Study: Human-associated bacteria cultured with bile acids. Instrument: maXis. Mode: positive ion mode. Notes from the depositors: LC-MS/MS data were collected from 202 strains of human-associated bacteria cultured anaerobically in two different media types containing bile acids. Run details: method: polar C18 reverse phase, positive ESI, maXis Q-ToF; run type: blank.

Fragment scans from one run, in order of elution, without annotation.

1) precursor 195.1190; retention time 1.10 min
mass/charge | I(rel)
135.0431 | 999
107.0499 | 535
176.9822 | 133
133.9459 | 122
141.1363 | 96
136.0503 | 86
176.0724 | 79
92.0525 | 76
96.9977 | 74
95.0488 | 67
152.9526 | 67
151.0355 | 64
84.9597 | 61
91.0591 | 61
168.9218 | 57
180.1395 | 57
147.0783 | 49
110.9088 | 40
141.9755 | 34

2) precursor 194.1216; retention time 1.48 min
mass/charge | I(rel)
135.0443 | 999
107.0509 | 405
136.0471 | 190
77.0373 | 106
147.0463 | 102
191.9383 | 77
136.0995 | 75
95.0842 | 67
116.9084 | 66
188.9277 | 64
169.9889 | 57
178.9234 | 51
126.0800 | 44

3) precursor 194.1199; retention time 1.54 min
mass/charge | I(rel)
135.0434 | 999
107.0489 | 802
194.1173 | 201
141.9733 | 139
84.9599 | 129
111.9391 | 121
133.9435 | 115
186.9363 | 113
97.9695 | 103
169.1331 | 102
137.0497 | 96
161.0133 | 94
150.9154 | 92
134.9436 | 88
105.0678 | 86
99.0022 | 82
179.9095 | 80
183.9124 | 76
170.0254 | 74
82.9326 | 66
136.9527 | 66
109.9582 | 62

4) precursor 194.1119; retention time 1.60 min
mass/charge | I(rel)
135.0457 | 999
107.0487 | 508
136.0514 | 154
118.9604 | 121
188.9684 | 100
133.9385 | 98
79.0178 | 90
94.9045 | 90
149.0980 | 87
113.9331 | 81
80.9485 | 75
136.9342 | 73
174.9844 | 71
147.0570 | 67
168.9428 | 67
152.0644 | 65
162.9271 | 64
185.9299 | 64
178.0513 | 44

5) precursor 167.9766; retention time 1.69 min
mass/charge | I(rel)
84.9591 | 999
138.9653 | 158
83.0644 | 140
141.1197 | 137
123.0462 | 112
140.8966 | 112
126.9598 | 107
92.0586 | 97
139.1236 | 97
165.0001 | 89
88.9548 | 86
127.9538 | 86
97.0050 | 76
85.9614 | 71
142.8402 | 51

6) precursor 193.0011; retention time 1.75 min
mass/charge | I(rel)
135.0427 | 999
107.0488 | 514
105.0710 | 171
154.9425 | 146
140.9836 | 124
136.0522 | 119
133.0196 | 92
159.1046 | 87
122.9695 | 81
84.9595 | 75
146.9746 | 75
108.9399 | 73
133.0653 | 73
136.0768 | 71
83.9277 | 70
98.9552 | 68
146.0952 | 68
166.9077 | 64
138.1274 | 63
135.9081 | 61
90.9006 | 47
118.9447 | 44

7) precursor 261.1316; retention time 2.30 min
mass/charge | I(rel)
261.1300 | 999
187.0760 | 102
86.0973 | 98
178.1648 | 82
123.1157 | 73
84.9607 | 65
102.0189 | 62
114.0907 | 57
207.0371 | 57
157.0146 | 56
176.9343 | 56
154.9451 | 54
175.0782 | 53
209.1266 | 52
219.1233 | 52
199.9236 | 49
84.0811 | 48
110.9500 | 48
156.0326 | 48
202.8464 | 48
202.0889 | 46
100.9900 | 45

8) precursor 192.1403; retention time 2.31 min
mass/charge | I(rel)
135.0434 | 999
107.0503 | 821
105.0725 | 390
133.0639 | 280
116.0328 | 90
106.0791 | 86
131.0649 | 86
121.0517 | 81
100.9406 | 71
105.9590 | 71
135.0800 | 64
118.9320 | 63
109.9582 | 59
135.1728 | 59
98.9840 | 57
174.9041 | 56
150.9378 | 52
176.0745 | 49
137.9765 | 35

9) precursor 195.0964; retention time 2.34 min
mass/charge | I(rel)
135.0449 | 999
107.0489 | 382
136.0482 | 154
138.9536 | 97
153.0010 | 58
146.9446 | 57
89.0614 | 42
99.9867 | 40
170.9653 | 40
109.0546 | 37
123.9834 | 37
136.9319 | 37
184.9414 | 36
109.9265 | 35
188.9259 | 35
186.9367 | 34
84.9578 | 33
167.0339 | 33
105.0699 | 31

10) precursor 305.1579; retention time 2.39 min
mass/charge | I(rel)
305.1592 | 999
84.0813 | 214
235.0552 | 115
266.9028 | 90
164.8753 | 85
80.9492 | 82
258.0069 | 82
261.0946 | 80
114.0913 | 77
237.0126 | 75
263.8977 | 75
265.0064 | 75
110.0942 | 74
114.9240 | 74
206.8927 | 74
191.0190 | 72
84.9565 | 70
291.0280 | 70
216.9256 | 69
164.9430 | 67
196.9479 | 67
180.9740 | 65

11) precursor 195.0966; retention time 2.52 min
mass/charge | I(rel)
135.0438 | 999
107.0508 | 552
108.0525 | 300
136.0467 | 178
91.0531 | 134
126.9577 | 118
82.0140 | 87
98.0599 | 87
112.9907 | 77
136.9894 | 76
152.1061 | 69
188.0580 | 69
100.0744 | 68
121.0605 | 68
142.0795 | 68
174.9814 | 68
171.0316 | 63
190.9653 | 63
167.0615 | 61
187.0350 | 61
150.0002 | 58
113.9630 | 57

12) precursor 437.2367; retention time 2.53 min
mass/charge | I(rel)
437.2323 | 999
250.9560 | 127
263.1518 | 127
238.9507 | 118
171.0709 | 112
293.1351 | 112
215.1002 | 105
328.8788 | 103
274.8645 | 101
113.0575 | 90
251.8116 | 90
129.1072 | 86
340.0425 | 84
347.1654 | 84
242.9181 | 82
329.8954 | 77
359.0094 | 77
416.1079 | 77
236.1371 | 75
280.8677 | 73
258.9429 | 71
385.0084 | 71

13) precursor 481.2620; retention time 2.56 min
mass/charge | I(rel)
481.2602 | 999
176.9623 | 109
342.9710 | 107
213.0549 | 104
320.1382 | 92
360.8796 | 91
298.9024 | 89
155.0365 | 81
459.5551 | 81
172.9543 | 80
286.9799 | 80
221.0699 | 78
270.1629 | 78
136.0748 | 76
185.0427 | 76
323.0023 | 76
270.8574 | 74
368.9491 | 74
295.1116 | 68
116.9305 | 67
363.0009 | 67
306.9339 | 65

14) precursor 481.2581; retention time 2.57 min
mass/charge | I(rel)
481.2617 | 999
351.1627 | 114
188.9279 | 112
192.9508 | 106
383.7833 | 101
80.9470 | 93
430.9042 | 93
158.9605 | 92
308.9777 | 92
226.9476 | 86
457.1300 | 86
166.0014 | 84
295.0451 | 81
378.4571 | 81
307.9222 | 73
321.0028 | 73
279.3224 | 71
336.9962 | 68
351.1247 | 68
233.8383 | 66
314.2090 | 60
354.8274 | 60

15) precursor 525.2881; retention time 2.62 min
mass/charge | I(rel)
525.2882 | 999
175.0369 | 120
352.9206 | 120
353.0247 | 120
433.7575 | 106
304.0239 | 102
292.8748 | 98
388.8544 | 90
479.8442 | 90
337.8298 | 87
474.8452 | 87
385.8694 | 83
188.9217 | 81
366.8837 | 81
143.0411 | 79
284.0869 | 77
337.2345 | 77
473.4955 | 77
354.9653 | 75
285.8654 | 71
453.9737 | 71
349.3362 | 67

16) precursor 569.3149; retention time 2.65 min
mass/charge | I(rel)
569.3145 | 999
418.7848 | 156
431.0826 | 134
220.9394 | 131
354.0115 | 119
365.8268 | 112
252.0314 | 97
209.0467 | 95
324.8643 | 95
449.3256 | 95
334.9044 | 92
467.8501 | 80
250.9955 | 78
279.1034 | 78
198.9328 | 70
296.9916 | 66
516.1476 | 66
529.2591 | 63
206.8839 | 58
247.0695 | 56
382.8072 | 56
267.0601 | 49

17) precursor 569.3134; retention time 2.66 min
mass/charge | I(rel)
569.3107 | 999
382.8769 | 180
439.7109 | 159
358.1205 | 156
157.1066 | 138
414.0281 | 133
326.9739 | 130
229.9859 | 125
404.8765 | 125
342.8066 | 122
514.8907 | 120
376.7747 | 104
289.1046 | 101
299.0310 | 101
357.1781 | 101
473.0249 | 99
212.1119 | 96
488.7522 | 94
455.7495 | 91
135.0048 | 88
272.9928 | 88
402.9768 | 86

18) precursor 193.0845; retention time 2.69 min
mass/charge | I(rel)
135.0451 | 999
107.0497 | 660
77.0376 | 116
136.0502 | 116
127.0090 | 98
80.9479 | 85
133.9287 | 77
158.0026 | 75
148.0084 | 70
133.9059 | 68
140.9527 | 65
85.9423 | 64
120.9531 | 64
91.0517 | 62
149.0477 | 62
110.9844 | 57
137.0550 | 57
170.9170 | 57
90.9015 | 55
108.9127 | 47
107.9260 | 44

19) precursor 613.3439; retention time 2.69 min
mass/charge | I(rel)
613.3402 | 999
144.9927 | 138
400.9894 | 125
143.1178 | 116
350.9257 | 105
422.4952 | 105
228.9785 | 102
80.9487 | 98
404.8802 | 98
496.7387 | 98
394.8500 | 93
426.1906 | 85
433.0323 | 85
610.2964 | 80
457.1325 | 76
493.9506 | 71
611.3311 | 69
238.0830 | 67
402.4227 | 65
532.8010 | 65
457.1642 | 62
381.1465 | 58

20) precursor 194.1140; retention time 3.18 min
mass/charge | I(rel)
135.0436 | 999
107.0490 | 754
136.0478 | 163
141.0229 | 157
131.9523 | 118
145.0567 | 114
191.0875 | 104
93.0706 | 92
190.9576 | 90
106.0681 | 88
186.9585 | 82
87.0424 | 80
101.9602 | 76
79.0506 | 72
136.8809 | 59
108.0525 | 51
109.9441 | 41

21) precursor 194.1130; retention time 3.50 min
mass/charge | I(rel)
107.0488 | 999
135.0448 | 607
168.9494 | 109
79.0506 | 99
153.0705 | 65
98.0581 | 62
141.0056 | 58
154.0193 | 58
131.9966 | 51
106.0753 | 50
120.0814 | 48
91.9043 | 47
145.0170 | 47
104.0101 | 44
136.0436 | 44
80.9475 | 43
105.0355 | 42
150.0530 | 42
167.0015 | 37

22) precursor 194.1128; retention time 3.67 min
mass/charge | I(rel)
135.0441 | 999
107.0493 | 749
113.9081 | 121
115.0079 | 76
192.1602 | 75
191.9424 | 73
133.0691 | 59
77.0347 | 58
108.0520 | 51
112.9521 | 51
121.8480 | 51
132.0813 | 48
84.9596 | 45
98.0561 | 45
136.0705 | 44
106.0646 | 42
134.9247 | 42
130.0634 | 40
149.0222 | 39
140.9845 | 30

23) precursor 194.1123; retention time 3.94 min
mass/charge | I(rel)
135.0438 | 999
107.0494 | 709
98.0587 | 82
172.9512 | 67
120.9359 | 64
132.0045 | 64
84.9609 | 63
151.0935 | 61
165.0854 | 61
78.0430 | 60
122.9991 | 55
125.0378 | 55
161.9241 | 55
105.0715 | 51
108.0476 | 51
137.0951 | 48
77.0396 | 47

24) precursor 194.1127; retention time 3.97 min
mass/charge | I(rel)
135.0449 | 999
107.0497 | 759
108.0526 | 107
136.0492 | 105
117.9340 | 76
159.0695 | 73
112.9156 | 68
152.9354 | 68
139.0052 | 64
134.0752 | 56
142.9997 | 56
194.1152 | 51
105.0677 | 49
168.9653 | 49
131.9513 | 44
82.9310 | 37

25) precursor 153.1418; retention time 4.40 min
mass/charge | I(rel)
84.9595 | 999
96.0855 | 734
128.0900 | 540
96.0656 | 418
125.1101 | 397
113.9638 | 367
96.1347 | 204

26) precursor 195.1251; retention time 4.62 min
mass/charge | I(rel)
135.0431 | 999
107.0495 | 548
98.0022 | 104
154.9421 | 102
136.0410 | 96
125.9592 | 71
157.0177 | 67
164.9437 | 67
81.0681 | 62
129.0220 | 56
80.9468 | 47
151.0446 | 40

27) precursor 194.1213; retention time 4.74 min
mass/charge | I(rel)
135.0450 | 999
107.0490 | 520
194.1245 | 110
105.0700 | 88
76.9310 | 74
167.0603 | 66
108.0517 | 64
79.0530 | 61
173.0138 | 61
123.0939 | 59
126.0399 | 51
137.0533 | 50
142.9660 | 50
120.0425 | 42
148.1125 | 40
154.0753 | 37

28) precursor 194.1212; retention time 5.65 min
mass/charge | I(rel)
135.0444 | 999
107.0496 | 832
108.0541 | 125
84.9617 | 112
109.0420 | 103
136.0488 | 101
105.0712 | 75
141.9718 | 57
152.9861 | 57
170.0853 | 48

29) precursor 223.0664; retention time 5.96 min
mass/charge | I(rel)
207.0316 | 999
209.0124 | 561
137.9702 | 187
124.0314 | 168
116.0530 | 146
206.0815 | 146
116.9667 | 124
181.0542 | 124
210.9216 | 114
120.0526 | 111
208.0354 | 108
191.0082 | 105
145.0646 | 98
158.9588 | 98
138.9634 | 79

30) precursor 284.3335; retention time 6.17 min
mass/charge | I(rel)
284.3311 | 999
80.9501 | 149
193.1225 | 104
240.2692 | 96
281.1724 | 96
257.1205 | 70
90.9758 | 66
170.9887 | 62

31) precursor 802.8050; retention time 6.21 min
mass/charge | I(rel)
184.0732 | 999
200.9538 | 337
226.9550 | 332
216.9197 | 161
185.0786 | 137
210.1021 | 125
574.9307 | 118
203.9559 | 116
489.1660 | 113
648.1759 | 113
711.7172 | 108
323.2610 | 101
326.8872 | 101
340.9031 | 101
392.8646 | 99
115.9627 | 94
175.0335 | 94
330.0952 | 94
264.9298 | 91
299.9948 | 91
324.8743 | 89
128.9546 | 84

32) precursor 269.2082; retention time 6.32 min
mass/charge | I(rel)
186.2213 | 999
139.1193 | 486
192.9113 | 404
95.0893 | 342
83.0871 | 335
177.1664 | 315
105.0666 | 260
134.0968 | 253
133.1053 | 233
248.1217 | 233
254.2446 | 226
191.1227 | 219
245.0797 | 144

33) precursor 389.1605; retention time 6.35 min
mass/charge | I(rel)
247.0465 | 999
229.0354 | 444
211.0256 | 291
287.0506 | 286
305.0640 | 270
323.0779 | 264
288.0575 | 176
248.0502 | 172
269.0421 | 170
91.0534 | 136
184.8868 | 136
212.0240 | 115
249.0405 | 115
182.8858 | 105
123.0777 | 95
307.0573 | 92
201.0036 | 81
254.9794 | 79
270.0446 | 79
314.3242 | 79
213.0223 | 71
290.1724 | 70

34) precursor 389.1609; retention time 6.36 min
mass/charge | I(rel)
247.0456 | 999
229.0386 | 567
287.0566 | 529
305.0614 | 406
323.0759 | 368
249.0426 | 232
212.0259 | 212
269.0463 | 165
248.0496 | 163
325.0843 | 152
289.0512 | 146
201.0888 | 139
211.0269 | 130
184.0753 | 123
231.0454 | 115
149.0402 | 112
213.0222 | 112
266.0634 | 110
249.8644 | 101
253.0669 | 99
230.0394 | 95
271.0786 | 90

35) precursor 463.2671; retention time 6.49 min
mass/charge | I(rel)
463.2734 | 999
215.0886 | 78
162.9095 | 76
442.8457 | 71
461.3461 | 71
179.0159 | 69
236.1352 | 67
327.1154 | 65
327.1628 | 65
325.1470 | 48
459.6599 | 45
346.7878 | 43
181.0336 | 39

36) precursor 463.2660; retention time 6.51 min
mass/charge | I(rel)
463.2693 | 999
361.2294 | 132
184.0750 | 108
293.2151 | 93
359.2188 | 76
121.1011 | 71
226.9524 | 66
128.9557 | 63
184.8885 | 63
449.9358 | 63
461.3006 | 61
433.3584 | 59
171.0671 | 56
396.3384 | 54
456.7405 | 52
300.0638 | 47
359.8384 | 44
367.8423 | 34

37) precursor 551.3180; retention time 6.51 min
mass/charge | I(rel)
551.3173 | 999
169.0543 | 101
185.8874 | 101
160.9328 | 96
202.9107 | 89
289.1301 | 89
269.2170 | 84
140.0712 | 80
302.8210 | 80
548.3751 | 80
215.0938 | 77
216.9274 | 77
493.3137 | 63
184.8947 | 61
322.8319 | 61
536.1275 | 61
546.2336 | 47

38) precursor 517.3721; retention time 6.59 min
mass/charge | I(rel)
517.3706 | 999
128.9541 | 145
184.8895 | 121
315.1930 | 86
318.2757 | 54
514.2672 | 48
421.0423 | 46
386.2390 | 41
413.3392 | 38
292.8613 | 36
346.7940 | 36
367.1473 | 31
511.7575 | 23

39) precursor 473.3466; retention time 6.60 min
mass/charge | I(rel)
473.3463 | 999
200.9537 | 81
184.8908 | 57
140.0689 | 41
471.3378 | 39
199.0952 | 37
419.2789 | 35
281.0941 | 34
90.9791 | 31
135.0033 | 31
283.2611 | 31
169.9853 | 30
268.8148 | 30
427.3023 | 30
471.8462 | 18

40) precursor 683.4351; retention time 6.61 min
mass/charge | I(rel)
683.4318 | 999
158.9663 | 215
387.7777 | 151
496.2671 | 134
82.0496 | 129
213.1271 | 129
128.9509 | 109
500.1656 | 109
90.9764 | 101
226.9473 | 101
484.7520 | 96
680.5246 | 96
681.1946 | 96
266.2861 | 94
341.8569 | 87
346.8006 | 87
621.2357 | 87
224.8773 | 84
295.8588 | 84
317.1857 | 84
180.9812 | 82
243.9434 | 82

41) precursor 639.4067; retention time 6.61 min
mass/charge | I(rel)
639.4028 | 999
200.9525 | 205
160.9734 | 85
201.0739 | 84
301.1460 | 79
631.4975 | 76
368.8823 | 71
171.0643 | 67
183.0264 | 64
438.9384 | 64
637.1739 | 64
469.2637 | 62
388.7570 | 59
491.2625 | 57
483.0060 | 56
378.2457 | 54
547.2137 | 54
310.8260 | 53
345.1720 | 53
636.3848 | 53
341.7843 | 50
377.2364 | 48

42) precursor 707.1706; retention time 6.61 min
mass/charge | I(rel)
707.1696 | 999
184.0740 | 506
226.9479 | 214
174.9531 | 174
200.9488 | 136
128.9587 | 126
83.0623 | 120
185.0734 | 116
225.0678 | 112
377.2390 | 110
158.9662 | 106
305.2210 | 104
425.3039 | 96
86.0907 | 92
232.9142 | 92
540.7784 | 84
294.8695 | 82
276.1459 | 78
237.1279 | 76
186.0758 | 72
606.5579 | 72
464.2224 | 68

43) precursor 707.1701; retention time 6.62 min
mass/charge | I(rel)
707.1716 | 999
184.0750 | 586
185.0807 | 146
226.9481 | 106
310.9191 | 69
389.2531 | 60
642.3663 | 60
425.2953 | 57
410.2960 | 54
506.7596 | 54
394.9040 | 53
565.3772 | 53
310.8845 | 52
443.0070 | 50
158.9619 | 48
200.9455 | 48
90.9804 | 47
286.0078 | 47
140.0657 | 46
378.1528 | 46
346.7884 | 44
252.8739 | 43

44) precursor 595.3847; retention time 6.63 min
mass/charge | I(rel)
595.3844 | 999
320.8621 | 390
252.8735 | 249
158.9657 | 127
128.9516 | 106
90.9761 | 81
184.8857 | 81
323.1573 | 78
186.8943 | 75
309.1727 | 75
327.1888 | 75
348.7954 | 75
233.1582 | 65
243.1125 | 63
245.2318 | 62
324.3085 | 62
362.8115 | 62
190.9216 | 60
560.3098 | 60
216.0998 | 57
345.2275 | 52
352.8999 | 52

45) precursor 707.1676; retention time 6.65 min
mass/charge | I(rel)
707.1702 | 999
184.0742 | 692
90.9781 | 82
200.9530 | 80
185.0757 | 71
186.1076 | 61
356.0586 | 60
226.9441 | 59
243.1362 | 53
184.8932 | 50
368.1319 | 50
434.9512 | 49
371.4421 | 48
634.1347 | 48
206.8957 | 45
287.0124 | 43
374.8771 | 43
565.5533 | 38
86.0961 | 37
227.0399 | 37
480.7357 | 37
438.8779 | 36

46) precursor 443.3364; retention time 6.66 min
mass/charge | I(rel)
443.3349 | 999
441.3158 | 132
128.9542 | 63
202.2162 | 60
263.2013 | 60
271.0647 | 50
96.0885 | 43
120.9872 | 42
354.8317 | 40
273.0762 | 33
315.1887 | 33
412.2821 | 30
224.8818 | 26

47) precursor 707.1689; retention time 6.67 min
mass/charge | I(rel)
707.1686 | 999
184.0725 | 268
226.9487 | 138
158.9676 | 87
90.9776 | 75
200.9476 | 72
185.0739 | 65
225.0628 | 55
368.8899 | 52
148.0739 | 49
343.2152 | 40
376.1843 | 39
223.0812 | 38
375.0919 | 38
295.8663 | 37
346.7896 | 37
502.9873 | 37
190.9606 | 36
661.3972 | 35
431.0819 | 34
140.0699 | 33
184.8888 | 33

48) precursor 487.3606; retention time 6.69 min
mass/charge | I(rel)
487.3605 | 999
158.9711 | 24
485.3513 | 20
90.9757 | 17
229.2398 | 15
173.0963 | 12
332.1781 | 11
342.1375 | 11
219.2092 | 10
118.9649 | 10
169.1741 | 8
224.8844 | 8
312.3096 | 8
374.2069 | 7
484.2430 | 7
246.2430 | 7
257.2711 | 7
438.3713 | 7
481.4637 | 7
195.1369 | 7
485.3892 | 7
190.9241 | 6

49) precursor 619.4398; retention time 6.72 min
mass/charge | I(rel)
619.4401 | 999
540.0078 | 431
558.0114 | 269
477.9963 | 252
475.9944 | 200
393.9738 | 108
455.9951 | 105
290.9354 | 91
245.9413 | 88
415.9853 | 88
352.9609 | 83
289.9429 | 82
478.9776 | 62
458.9855 | 61
156.1147 | 60
345.2369 | 60
540.3189 | 60
362.8580 | 58
496.0067 | 58
250.8909 | 57
308.9491 | 55
602.0307 | 55

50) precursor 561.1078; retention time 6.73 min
mass/charge | I(rel)
422.2155 | 999
244.9951 | 793
186.8876 | 705
320.8599 | 691
224.8853 | 588
80.9474 | 558
558.3922 | 544
218.9181 | 500
559.5168 | 500
291.0847 | 485
354.0854 | 470
464.2104 | 470
90.9771 | 456
405.2347 | 456
541.0284 | 441
558.6658 | 426
559.3373 | 426
559.3910 | 397
244.0750 | 382
558.3613 | 382
308.8675 | 367
171.9556 | 353

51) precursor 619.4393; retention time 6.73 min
mass/charge | I(rel)
619.4338 | 999
540.0059 | 577
558.0189 | 226
415.9754 | 204
477.9866 | 191
331.9518 | 168
455.9881 | 155
290.9242 | 125
541.0134 | 119
413.9847 | 95
351.9628 | 82
393.9761 | 77
340.3477 | 74
615.4010 | 73
288.9371 | 72
269.9465 | 65
345.2063 | 64
177.0170 | 63
373.9658 | 63
435.2473 | 63
617.4171 | 63
475.9944 | 61

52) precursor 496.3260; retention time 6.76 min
mass/charge | I(rel)
158.9665 | 999
90.9779 | 538
226.9511 | 530
226.8783 | 285
346.7879 | 169
242.8441 | 150
217.0916 | 124
313.2112 | 124
149.0616 | 121
119.0855 | 119
135.0022 | 114
427.3358 | 114
294.9382 | 109
494.2852 | 107
294.8726 | 102
213.2489 | 100
427.2976 | 100
151.0701 | 97
283.2598 | 95
363.2682 | 95
439.1635 | 93
83.0588 | 90

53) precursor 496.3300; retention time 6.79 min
mass/charge | I(rel)
226.9520 | 999
158.9619 | 756
90.9781 | 514
496.3319 | 432
404.8264 | 135
83.0599 | 104
493.2395 | 96
493.1614 | 94
294.8672 | 92
304.8495 | 90
244.8444 | 82
292.9313 | 80
184.8887 | 72
256.2585 | 72
230.2506 | 70
253.8685 | 61
226.8770 | 59
151.1117 | 57
371.2427 | 57
379.2878 | 47
274.1320 | 43
131.0856 | 41

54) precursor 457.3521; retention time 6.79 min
mass/charge | I(rel)
457.3549 | 999
184.8883 | 371
437.2155 | 88
455.3557 | 74
269.9856 | 68
212.9524 | 67
418.3376 | 67
91.0536 | 57
135.0325 | 55
227.0046 | 52
262.8625 | 52
174.0150 | 49
164.9393 | 48
185.8924 | 48

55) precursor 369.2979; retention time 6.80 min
mass/charge | I(rel)
369.2985 | 999
184.8876 | 243
149.0491 | 107
226.2207 | 69
324.3395 | 68
140.0717 | 51
133.1020 | 47
198.0653 | 47
242.0797 | 40

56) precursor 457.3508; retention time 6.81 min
mass/charge | I(rel)
457.3509 | 999
184.8881 | 206
455.3279 | 55
454.3708 | 47
226.9581 | 41
287.0529 | 39
443.3499 | 38
248.0936 | 35
182.8966 | 33
252.8721 | 33
320.8701 | 29
200.1996 | 26
437.2125 | 26
414.1329 | 24
185.8896 | 21
455.2909 | 21
103.0528 | 20

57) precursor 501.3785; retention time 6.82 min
mass/charge | I(rel)
501.3761 | 999
158.9646 | 807
90.9762 | 635
184.8902 | 578
226.9541 | 333
252.8804 | 187
499.3630 | 165
486.4574 | 128
228.9573 | 119
220.9577 | 108
200.9581 | 90
171.1200 | 88
207.1009 | 73
226.8728 | 73
296.9957 | 73
135.1282 | 64
185.8866 | 64
248.1026 | 62
453.4466 | 60
202.8967 | 53
498.4989 | 51
320.8707 | 46

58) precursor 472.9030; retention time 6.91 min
mass/charge | I(rel)
471.3311 | 999
200.9537 | 583
135.0056 | 113
268.9586 | 95
145.1014 | 93
405.2893 | 82
190.1214 | 78
230.2479 | 76
471.2867 | 76
164.9319 | 74
470.3503 | 74
415.0727 | 66
457.3307 | 66
201.9553 | 62
403.2074 | 62
455.3351 | 39

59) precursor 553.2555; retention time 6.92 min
mass/charge | I(rel)
553.2566 | 999
551.6365 | 398
550.6359 | 338
158.9608 | 215
90.9764 | 168
419.1839 | 159
226.9507 | 143
550.3763 | 103
431.3718 | 96
354.2855 | 94
551.6827 | 94
348.9792 | 78
218.9241 | 76
216.9156 | 74
327.2700 | 61
430.3123 | 61
313.2905 | 60
550.5829 | 60
252.8764 | 54
278.1400 | 52
311.2311 | 52
321.1956 | 52

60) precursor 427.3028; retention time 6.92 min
mass/charge | I(rel)
427.3078 | 999
90.9769 | 813
158.9646 | 471
226.9478 | 113
302.1441 | 97
184.8936 | 85
80.9491 | 79
189.0149 | 75
315.1201 | 69
425.2193 | 66
80.0580 | 53
93.0680 | 53
239.1633 | 52
374.2327 | 51
156.9850 | 48
225.1150 | 48
424.3979 | 48
128.9522 | 45

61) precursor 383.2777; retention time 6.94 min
mass/charge | I(rel)
383.2743 | 999
184.8856 | 161
95.0104 | 100
124.1132 | 100
182.8917 | 86
121.0996 | 82
216.9133 | 79
239.1252 | 77
244.9980 | 77
107.9659 | 73
143.1189 | 73
307.1471 | 61
378.1339 | 61
360.9969 | 54

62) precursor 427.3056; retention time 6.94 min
mass/charge | I(rel)
427.3028 | 999
90.9767 | 504
158.9650 | 267
226.9501 | 231
315.1248 | 112
301.1395 | 98
143.0513 | 92
302.1559 | 74
172.0625 | 73
242.8479 | 73
280.6900 | 72
425.3231 | 72
202.9016 | 69
184.2014 | 65
220.0894 | 55
354.1939 | 55
203.9009 | 50
184.8880 | 45
215.0899 | 43
194.0765 | 40
411.3044 | 38
305.1733 | 36

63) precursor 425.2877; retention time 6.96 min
mass/charge | I(rel)
425.2842 | 999
301.1461 | 169
409.2241 | 155
97.0672 | 142
240.9180 | 142
411.3744 | 139
337.1430 | 137
80.9466 | 129
167.1020 | 129
318.0325 | 129
378.2509 | 115
91.0547 | 102
423.2279 | 91
379.3029 | 88
218.0575 | 83
90.9721 | 80
361.2258 | 80
135.1185 | 78
185.8870 | 78
315.1240 | 78
82.9428 | 64
184.8833 | 62
